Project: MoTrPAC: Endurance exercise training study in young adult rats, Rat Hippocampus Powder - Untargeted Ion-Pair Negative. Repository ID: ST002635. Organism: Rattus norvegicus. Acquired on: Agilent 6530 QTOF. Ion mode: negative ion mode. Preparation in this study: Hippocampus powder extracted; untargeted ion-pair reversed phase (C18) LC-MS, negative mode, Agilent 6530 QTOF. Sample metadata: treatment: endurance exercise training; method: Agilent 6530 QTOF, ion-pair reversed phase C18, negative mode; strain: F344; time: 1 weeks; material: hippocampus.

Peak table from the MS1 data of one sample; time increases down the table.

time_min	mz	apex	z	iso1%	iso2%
17.03	898.613	1.0e3	-	-	-
17.05	649.527	3.6e3	1	48	25
17.05	652.502	2.3e3	1	44	-
17.05	895.771	2.2e3	1	74	-
17.05	465.176	1.8e3	-	-	-
17.05	510.255	1.7e3	-	-	-
17.05	426.277	1.4e3	-	-	-
17.05	696.253	1.1e3	-	-	-
17.05	620.202	1.0e3	-	-	-
17.06	613.559	3.7e3	1	39	-
17.06	451.249	2.8e3	-	-	-
17.06	425.276	2.6e3	-	-	-
17.06	614.251	1.8e3	-	-	-
17.06	617.226	1.6e3	-	-	-
17.06	538.198	1.5e3	-	-	-
17.06	611.276	1.4e3	-	-	-
17.06	835.528	1.2e3	-	-	-
17.06	958.965	1.2e3	-	-	-
17.06	513.230	1.1e3	-	-	-
17.06	467.172	1.1e3	-	-	-
17.08	889.524	1.4e3	-	-	-
17.08	1031.877	1.2e3	-	-	-
17.10	507.279	1.3e3	-	-	-
17.10	847.570	1.2e3	-	-	-
17.11	937.478	1.7e3	2	81	-
17.11	957.470	1.3e3	2	114	-
17.11	803.613	1.3e3	-	-	-
17.11	636.424	1.2e3	-	-	-
17.11	653.602	1.2e3	-	-	-
17.11	861.567	1.1e3	-	-	-
17.13	819.586	3.2e3	-	-	-
17.13	394.258	1.5e3	-	-	-
17.13	572.312	1.4e3	-	-	-
17.13	947.968	1.3e3	2	119	-
17.13	775.589	1.2e3	-	-	-
17.13	931.535	1.1e3	-	-	-
17.15	1105.037	2.5e3	1	66	-
17.15	564.346	1.8e3	-	-	-
17.15	615.537	1.4e3	-	-	-
17.15	743.644	1.3e3	-	-	-
17.16	1096.026	2.9e3	1	28	-
17.16	391.285	1.3e3	-	-	-
17.16	977.913	1.1e3	1	81	-
17.16	836.611	1.1e3	-	-	-
17.18	477.954	1.1e3	-	-	-
17.18	834.586	1.1e3	-	-	-
17.18	810.491	9.7e2	-	-	-
17.20	1158.999	2.9e3	2	101	-
17.20	1137.514	2.8e3	2	75	-
17.20	1105.535	2.5e3	1	41	-
17.20	873.569	1.7e3	-	-	-
17.20	390.001	1.2e3	-	-	-
17.21	447.335	1.6e3	-	-	-
17.21	1016.604	1.2e3	-	-	-
17.21	1160.501	1.0e3	-	-	-
17.23	446.331	3.3e3	-	-	-
17.23	958.620	2.5e3	1	49	-
17.23	1096.528	1.8e3	-	-	-
17.23	1180.501	1.2e3	2	72	-
17.23	961.592	1.1e3	-	-	-
17.25	409.311	3.0e3	1	30	-
17.25	879.517	1.4e3	-	-	-
17.25	960.604	1.0e3	-	-	-
17.25	1098.488	9.4e2	-	-	-
17.26	847.551	1.2e3	-	-	-
17.26	776.593	1.0e3	-	-	-
17.28	472.347	3.1e3	-	-	-
17.28	852.496	1.4e3	-	-	-
17.28	850.533	1.2e3	-	-	-
17.28	1077.036	1.1e3	-	-	-
17.28	862.575	1.0e3	-	-	-
17.28	726.628	9.6e2	-	-	-
17.30	495.301	1.2e3	-	-	-
17.30	748.601	9.7e2	-	-	-
17.31	887.587	1.5e3	-	-	-
17.33	847.522	2.2e3	-	-	-
17.33	1076.527	1.8e3	-	-	-
17.33	1087.528	1.1e3	-	-	-
17.33	473.350	1.1e3	-	-	-
17.35	725.632	1.7e3	-	-	-
17.35	783.555	1.6e3	-	-	-
17.35	561.359	1.1e3	-	-	-
17.36	794.579	3.5e3	-	-	-
17.36	842.576	1.6e3	-	-	-
17.36	904.577	1.1e3	-	-	-
17.36	963.489	1.1e3	-	-	-
17.38	427.322	2.4e3	1	37	-
17.38	836.626	1.3e3	-	-	-
17.38	1133.446	9.6e2	-	-	-
17.40	903.573	1.1e3	-	-	-
17.40	509.329	1.0e3	-	-	-
17.41	840.495	1.6e3	-	-	-
17.43	858.565	1.4e3	-	-	-
17.43	626.549	1.2e3	-	-	-
17.45	776.608	1.1e3	-	-	-
17.48	736.521	1.5e3	-	-	-
